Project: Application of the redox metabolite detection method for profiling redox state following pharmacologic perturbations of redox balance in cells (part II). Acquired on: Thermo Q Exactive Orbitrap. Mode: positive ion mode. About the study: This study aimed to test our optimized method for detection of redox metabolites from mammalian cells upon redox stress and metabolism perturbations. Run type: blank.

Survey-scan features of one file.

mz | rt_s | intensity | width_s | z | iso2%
532.440 | 443 | 7.7e4 | 407 | - | -
612.181 | 446 | 4.6e4 | 105 | - | -
139.018 | 448 | 8.0e4 | 9 | - | -
310.310 | 448 | 5.5e4 | 46 | - | -
403.305 | 448 | 5.0e4 | 31 | - | -
432.238 | 448 | 4.8e4 | 59 | - | -
388.254 | 448 | 4.6e4 | 59 | - | -
130.159 | 450 | 1.7e6 | 44 | - | -
234.077 | 450 | 9.0e5 | 450 | - | -
212.106 | 450 | 7.7e4 | 13 | - | -
153.127 | 450 | 4.7e4 | 42 | - | -
250.051 | 452 | 2.3e5 | 308 | - | -
227.200 | 454 | 4.6e4 | 125 | - | -
215.094 | 457 | 4.6e4 | 26 | - | -
162.112 | 461 | 4.9e4 | 24 | - | -
212.085 | 463 | 7.7e4 | 70 | - | -
213.094 | 463 | 5.6e4 | 197 | - | -
254.994 | 463 | 4.9e4 | 144 | - | -
139.018 | 465 | 7.7e4 | 17 | - | -
235.080 | 465 | 7.4e4 | 341 | - | -
244.118 | 465 | 5.6e4 | 153 | - | -
154.134 | 468 | 7.1e4 | 103 | - | -
212.085 | 476 | 9.3e4 | 129 | - | -
214.099 | 476 | 8.5e4 | 175 | - | -
139.018 | 476 | 7.9e4 | 11 | - | -
212.106 | 478 | 9.0e4 | 17 | - | -
148.097 | 478 | 4.9e4 | 149 | - | -
403.305 | 478 | 4.7e4 | 190 | - | -
186.160 | 487 | 6.5e4 | 98 | - | -
465.376 | 487 | 4.6e4 | 20 | - | -
139.017 | 489 | 7.1e4 | 9 | - | -
374.857 | 492 | 5.4e4 | 42 | - | -
356.006 | 492 | 5.2e4 | 31 | - | -
125.096 | 492 | 4.9e4 | 383 | - | -
471.105 | 492 | 4.5e4 | 17 | - | -
212.105 | 494 | 9.5e4 | 9 | - | -
421.321 | 494 | 6.2e4 | 127 | - | -
304.175 | 494 | 5.0e4 | 24 | - | -
256.263 | 496 | 5.8e4 | 525 | - | -
213.185 | 496 | 5.2e4 | 107 | - | -
179.064 | 500 | 5.3e4 | 11 | - | -
106.086 | 500 | 4.7e4 | 201 | - | -
251.046 | 500 | 4.6e4 | 72 | - | -
124.087 | 502 | 1.4e6 | 90 | - | -
104.071 | 502 | 4.1e5 | 378 | - | -
101.107 | 502 | 9.9e4 | 63 | - | -
212.105 | 502 | 8.6e4 | 13 | - | -
252.144 | 502 | 5.7e4 | 20 | - | -
289.248 | 502 | 5.3e4 | 76 | - | -
465.376 | 502 | 4.7e4 | 13 | - | -
277.179 | 502 | 4.7e4 | 42 | - | -
198.124 | 507 | 4.9e4 | 48 | - | -
212.106 | 509 | 7.8e4 | 15 | - | -
270.148 | 509 | 5.2e4 | 39 | - | -
290.034 | 509 | 5.1e4 | 114 | - | -
290.269 | 509 | 4.7e4 | 50 | - | -
310.310 | 511 | 5.3e4 | 403 | - | -
183.160 | 513 | 6.9e4 | 155 | - | -
130.159 | 516 | 1.7e6 | 114 | - | -
708.512 | 516 | 4.7e4 | 90 | - | -
212.087 | 518 | 6.7e4 | 63 | - | -
358.295 | 518 | 5.0e4 | 50 | - | -
170.118 | 518 | 4.6e4 | 83 | - | -
268.893 | 520 | 1.3e5 | 289 | - | -
308.886 | 520 | 6.7e4 | 308 | - | -
415.211 | 520 | 5.5e4 | 105 | - | -
471.105 | 520 | 4.6e4 | 33 | - | -
136.105 | 522 | 5.9e4 | 81 | - | -
212.105 | 524 | 8.8e4 | 20 | - | -
226.159 | 527 | 5.2e4 | 31 | - | -
213.185 | 527 | 4.7e4 | 24 | - | -
140.971 | 529 | 5.0e4 | 103 | - | -
98.984 | 533 | 1.3e5 | 142 | - | -
229.235 | 533 | 5.7e4 | 122 | - | -
582.272 | 533 | 4.5e4 | 31 | - | -
171.100 | 533 | 4.5e4 | 24 | - | -
212.106 | 535 | 8.2e4 | 39 | - | -
112.967 | 535 | 6.0e4 | 332 | - | -
156.138 | 535 | 4.9e4 | 74 | - | -
760.219 | 537 | 4.9e4 | 94 | - | -
168.069 | 537 | 4.6e4 | 28 | - | -
256.175 | 537 | 4.5e4 | 26 | - | -
153.127 | 540 | 4.6e4 | 22 | - | -
218.949 | 542 | 5.5e4 | 118 | - | -
139.018 | 548 | 9.3e4 | 13 | - | -
212.086 | 548 | 5.1e4 | 15 | - | -
142.086 | 553 | 4.8e4 | 265 | - | -
213.185 | 555 | 4.8e4 | 15 | - | -
97.991 | 557 | 2.0e5 | 486 | - | -
139.018 | 557 | 1.0e5 | 15 | - | -
74.060 | 557 | 4.9e4 | 52 | - | -
100.024 | 557 | 4.8e4 | 105 | - | -
451.303 | 559 | 4.8e4 | 13 | - | -
224.164 | 559 | 4.8e4 | 68 | - | -
225.196 | 559 | 4.7e4 | 57 | - | -
198.124 | 559 | 4.5e4 | 55 | - | -
374.903 | 561 | 8.5e4 | 177 | - | -
235.154 | 561 | 5.0e4 | 273 | - | -
177.149 | 561 | 4.8e4 | 171 | - | -
131.118 | 568 | 8.2e4 | 127 | - | -
